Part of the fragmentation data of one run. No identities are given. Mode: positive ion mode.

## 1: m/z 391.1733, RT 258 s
[389.1923, 100],
[233.0784, 89],
[95.0839, 20],
[185.0894, 19],
[121.0999, 18],
[125.0931, 17],
[276.1968, 17],
[158.0972, 16],
[375.2657, 16],
[281.1753, 16]

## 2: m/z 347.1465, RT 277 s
[347.1465, 100],
[345.1664, 8],
[163.1108, 7],
[325.1661, 6],
[227.1250, 6],
[109.0635, 6],
[123.0747, 6],
[81.0678, 5]

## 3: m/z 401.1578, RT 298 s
[401.1581, 100],
[399.2673, 2],
[149.0582, 2],
[125.0944, 2],
[233.0807, 2],
[317.2171, 1],
[399.2123, 1]

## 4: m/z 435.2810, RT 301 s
[435.2780, 100],
[139.0490, 98],
[121.0377, 17],
[433.2576, 16],
[417.2722, 10],
[125.0958, 8],
[140.0511, 7],
[97.0992, 6],
[83.0839, 4],
[107.0852, 4]

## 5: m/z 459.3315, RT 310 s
[459.3302, 100],
[457.3124, 8],
[341.1592, 6],
[457.2603, 4],
[243.0824, 4],
[457.2268, 2],
[129.0495, 2],
[153.1292, 2],
[137.0931, 2],
[171.1150, 2]

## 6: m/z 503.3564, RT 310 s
[503.3578, 100],
[501.3369, 8],
[501.2816, 5],
[319.1933, 2],
[500.3221, 2],
[363.1298, 2],
[261.1085, 2],
[501.2379, 2],
[381.1471, 2],
[233.0800, 1]

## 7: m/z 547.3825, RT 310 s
[547.3824, 100],
[545.3532, 8],
[337.1047, 4],
[545.2763, 3],
[337.2373, 3],
[223.0895, 2],
[544.3316, 2],
[123.0804, 2],
[261.1067, 2],
[267.1550, 2]

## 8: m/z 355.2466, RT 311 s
[355.2448, 100],
[335.1912, 27],
[353.2306, 19],
[353.2027, 18],
[317.1758, 8],
[336.1938, 7],
[107.0872, 7],
[227.1018, 6],
[227.0605, 6],
[117.0666, 5]

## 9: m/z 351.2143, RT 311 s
[351.2140, 100],
[349.1997, 22],
[335.1895, 20],
[147.1165, 6],
[172.0771, 6],
[336.1885, 6],
[333.1901, 5],
[161.0986, 5],
[133.0967, 5]

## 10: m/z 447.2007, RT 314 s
[447.2000, 100],
[445.3152, 22],
[445.2527, 13],
[445.2248, 12],
[153.0385, 6],
[111.0785, 4],
[133.0885, 4],
[430.3233, 4],
[235.1325, 3],
[444.3049, 3]

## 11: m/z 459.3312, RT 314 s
[459.3311, 100],
[457.3143, 13],
[457.2610, 4],
[145.1038, 3],
[233.0755, 3],
[416.2893, 2],
[109.0997, 2],
[223.0908, 2],
[107.0834, 2]

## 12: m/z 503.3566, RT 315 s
[503.3562, 100],
[501.3372, 12],
[501.2884, 5],
[153.0555, 2],
[125.0935, 2],
[349.2000, 2],
[151.0687, 2],
[485.2863, 2],
[233.1490, 2],
[371.2102, 2]

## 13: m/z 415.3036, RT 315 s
[415.3037, 100],
[413.2870, 15],
[149.0602, 4],
[357.2844, 3],
[125.0938, 3],
[201.1535, 3],
[209.0513, 3],
[98.0582, 3],
[413.2373, 3],
[145.0987, 3]

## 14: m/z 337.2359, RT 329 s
[337.2350, 100],
[335.2195, 29]

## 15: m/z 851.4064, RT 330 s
[437.1951, 100],
[438.1949, 26],
[233.0757, 7],
[539.2850, 5],
[849.5335, 5],
[439.2198, 4],
[537.2668, 4],
[848.4540, 4]

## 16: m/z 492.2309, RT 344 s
[149.0587, 100],
[334.0979, 91],
[105.0325, 69],
[475.1103, 57],
[371.0825, 23],
[160.9913, 14],
[267.0560, 13],
[476.1118, 13],
[179.0010, 12],
[249.0441, 10]

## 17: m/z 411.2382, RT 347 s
[411.2367, 100],
[133.0639, 19],
[149.0563, 6],
[119.0844, 4],
[105.0335, 4],
[123.1158, 4],
[151.0755, 3],
[243.1584, 3],
[125.0540, 3],
[209.0462, 3]

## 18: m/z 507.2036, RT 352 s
[505.3165, 100],
[441.3407, 56],
[423.3316, 29],
[507.2024, 22],
[504.3588, 22],
[442.3517, 10],
[177.1286, 9],
[487.3028, 8],
[464.3042, 7],
[424.3338, 7]

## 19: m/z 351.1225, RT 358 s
[351.1228, 100],
[287.1853, 16],
[243.1629, 14],
[269.1782, 13],
[311.1903, 11],
[223.1371, 11],
[225.1552, 10],
[241.1467, 10],
[226.1563, 7],
[261.1728, 5]

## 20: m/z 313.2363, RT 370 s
[149.0585, 100],
[105.0321, 39],
[313.2341, 28],
[150.0632, 8],
[109.1023, 5],
[247.2086, 5],
[167.0685, 4]

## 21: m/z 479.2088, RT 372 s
[479.2071, 100],
[477.2917, 14],
[104.1045, 8],
[105.0324, 7],
[149.0976, 7],
[93.0691, 7],
[163.0739, 7],
[345.2041, 6],
[179.1466, 6],
[317.2132, 6]

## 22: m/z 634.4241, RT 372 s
[365.1384, 100],
[154.0856, 22],
[366.1418, 21],
[454.3536, 8],
[632.8845, 7],
[632.3841, 6],
[142.0856, 6],
[631.3937, 5],
[293.2074, 4],
[172.0952, 4]

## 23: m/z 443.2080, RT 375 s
[443.2074, 100],
[419.1800, 34],
[142.9387, 25],
[401.1674, 21],
[365.1487, 17],
[383.1595, 15],
[437.1917, 8],
[363.2524, 6],
[135.1164, 4],
[440.3438, 4]

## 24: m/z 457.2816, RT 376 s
[457.2813, 100],
[454.1992, 6],
[369.1622, 5],
[351.1551, 5],
[333.1411, 4],
[416.3600, 3],
[136.9205, 3],
[154.9304, 3],
[455.2041, 2],
[455.3547, 2]

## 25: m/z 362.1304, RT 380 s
[105.0327, 100],
[163.0752, 52],
[160.9907, 25],
[179.0013, 22],
[197.0123, 15],
[243.1001, 13],
[106.0358, 8],
[164.0783, 6],
[215.0217, 5]

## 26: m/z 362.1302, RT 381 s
[105.0326, 100],
[163.0754, 43],
[160.9909, 19],
[243.1008, 16],
[179.0014, 15],
[197.0131, 12],
[106.0358, 8],
[215.0245, 6],
[164.0791, 4]

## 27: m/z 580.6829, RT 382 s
[580.6794, 100],
[578.3705, 26],
[578.8722, 19],
[578.6741, 15],
[579.0073, 15],
[133.0857, 6],
[89.0584, 5],
[121.0647, 3],
[177.1116, 2],
[407.2067, 2]

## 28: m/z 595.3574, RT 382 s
[595.3560, 100],
[592.4191, 14],
[593.6863, 13],
[593.3496, 12],
[133.0853, 6],
[177.1115, 3],
[593.4175, 3],
[163.0749, 3],
[165.0909, 3],
[89.0610, 2]

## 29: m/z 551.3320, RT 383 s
[551.3282, 100],
[549.6576, 33],
[549.3233, 32],
[473.3520, 24],
[548.3900, 9],
[133.0854, 9],
[89.0582, 8],
[121.0643, 7],
[549.3934, 6],
[474.3553, 5]

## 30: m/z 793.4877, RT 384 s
[793.4860, 100],
[790.4781, 2],
[365.1406, 2],
[133.0854, 2],
[790.9788, 2],
[455.2311, 2],
[791.4860, 1],
[89.0591, 1],
[177.1129, 1],
[291.2328, 1]

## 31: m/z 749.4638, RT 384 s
[749.4590, 100],
[133.0854, 3],
[746.4503, 2],
[89.0587, 2],
[746.9514, 1],
[177.1124, 1],
[247.2066, 1],
[291.2333, 1],
[747.4581, 1],
[707.3087, 1]

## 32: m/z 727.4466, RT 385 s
[727.4447, 100],
[133.0854, 2],
[724.4343, 1],
[724.9392, 1],
[177.1134, 1],
[89.0583, 1],
[247.2057, 1],
[291.2345, 1],
[121.0643, 1],
[725.4415, 1]

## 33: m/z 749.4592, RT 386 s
[749.4586, 100],
[133.0857, 2],
[746.4420, 1],
[89.0587, 1],
[746.9543, 1],
[177.1118, 1],
[247.2077, 1],
[291.2334, 1],
[747.4547, 1],
[705.4288, 1]

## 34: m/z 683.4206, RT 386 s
[683.4177, 100],
[133.0852, 2],
[680.4081, 1],
[247.2062, 1],
[680.9106, 1],
[89.0584, 1],
[177.1116, 1],
[121.0642, 1],
[291.2339, 1],
[681.4196, 1]

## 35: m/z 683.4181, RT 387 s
[683.4168, 100],
[133.0847, 1],
[680.4092, 1],
[680.9097, 1],
[247.2073, 1],
[89.0587, 1],
[177.1124, 1],
[121.0643, 1],
[681.4156, 1],
[365.1399, 1]

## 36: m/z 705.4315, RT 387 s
[705.4307, 100],
[365.1394, 10],
[366.1421, 2],
[133.0853, 2],
[702.4235, 1],
[703.4271, 1],
[702.9249, 1],
[89.0590, 1],
[247.2062, 1],
[291.2333, 1]

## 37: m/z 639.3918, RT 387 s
[639.3898, 100],
[343.2257, 2],
[636.3790, 2],
[133.0852, 2],
[338.2112, 1],
[636.8840, 1],
[337.2079, 1],
[247.2070, 1],
[121.0635, 1],
[291.2317, 1]

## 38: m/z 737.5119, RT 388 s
[737.5118, 100],
[705.4307, 1],
[705.9332, 1],
[735.4340, 1],
[734.4347, 1]

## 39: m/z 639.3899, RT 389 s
[639.3888, 100],
[343.2233, 5],
[561.4008, 3],
[337.2083, 3],
[338.2122, 3],
[319.1961, 2],
[320.1972, 2],
[636.3839, 2],
[133.0843, 2],
[636.8814, 1]

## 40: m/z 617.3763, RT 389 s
[617.3753, 100],
[321.2419, 12],
[540.0109, 5],
[477.9940, 2],
[558.0244, 2],
[322.2455, 2],
[614.3690, 2],
[133.0844, 1],
[475.9966, 1],
[393.9745, 1]

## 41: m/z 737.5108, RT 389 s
[737.5109, 100]

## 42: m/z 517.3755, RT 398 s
[517.3755, 100],
[516.3267, 1],
[516.8297, 1]

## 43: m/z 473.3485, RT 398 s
[473.3485, 100],
[472.3013, 1],
[472.8017, 1]

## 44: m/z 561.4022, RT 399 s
[561.4025, 100],
[89.0590, 1]

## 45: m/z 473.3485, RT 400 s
[473.3487, 100],
[133.0848, 1]

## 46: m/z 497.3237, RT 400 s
[497.3230, 100],
[494.3137, 3],
[133.0845, 3],
[89.0585, 3],
[494.8193, 2],
[495.3210, 2],
[177.1124, 1],
[415.1849, 1],
[379.1650, 1],
[433.1990, 1]

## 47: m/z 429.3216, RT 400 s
[429.3217, 100],
[428.2736, 1],
[428.7759, 1]

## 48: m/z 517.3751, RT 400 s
[517.3754, 100],
[133.0844, 1],
[89.0585, 1]

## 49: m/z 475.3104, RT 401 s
[473.3486, 100],
[475.3094, 51]

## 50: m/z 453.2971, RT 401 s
[453.2951, 100],
[450.2885, 8],
[450.7890, 6],
[133.0854, 3],
[89.0587, 3],
[451.2901, 2],
[177.1097, 1],
[233.0697, 1],
[80.0534, 1],
[277.0981, 1]

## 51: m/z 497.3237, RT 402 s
[497.3232, 100],
[494.3137, 3],
[494.8163, 2],
[133.0844, 2],
[89.0587, 2],
[495.3181, 2],
[177.1127, 1]

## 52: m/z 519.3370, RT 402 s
[519.3363, 100],
[517.3753, 81],
[516.3293, 3],
[516.8286, 3]

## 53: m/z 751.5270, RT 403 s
[751.5263, 100]

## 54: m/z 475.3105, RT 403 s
[475.3090, 100],
[473.3486, 85],
[472.3000, 6],
[472.8011, 5],
[89.0590, 3]

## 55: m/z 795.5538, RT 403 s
[795.5535, 100]

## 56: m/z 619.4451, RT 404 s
[619.4452, 100],
[540.0103, 3],
[477.9925, 1],
[617.4293, 1],
[558.0217, 1],
[393.9733, 1],
[455.9909, 1]

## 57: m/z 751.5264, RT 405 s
[751.5266, 100]

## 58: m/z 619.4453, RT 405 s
[619.4453, 100],
[540.0111, 2],
[558.0229, 1],
[477.9930, 1]

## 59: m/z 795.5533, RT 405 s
[795.5536, 100]

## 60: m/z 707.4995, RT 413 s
[707.4989, 100]

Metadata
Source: Homo sapiens
MS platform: maXis
Preparation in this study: Swabs extracted in 90% ethanol; samples injected in 50% MeOH with 1 uM sulfadimethoxine; C18 reversed-phase UHPLC on a Bruker maXis Impact, positive mode MS/MS.
Clinical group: pregnant
Method: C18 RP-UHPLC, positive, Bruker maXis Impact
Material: rectal swab
Treatment: before probiotic supplement
Study: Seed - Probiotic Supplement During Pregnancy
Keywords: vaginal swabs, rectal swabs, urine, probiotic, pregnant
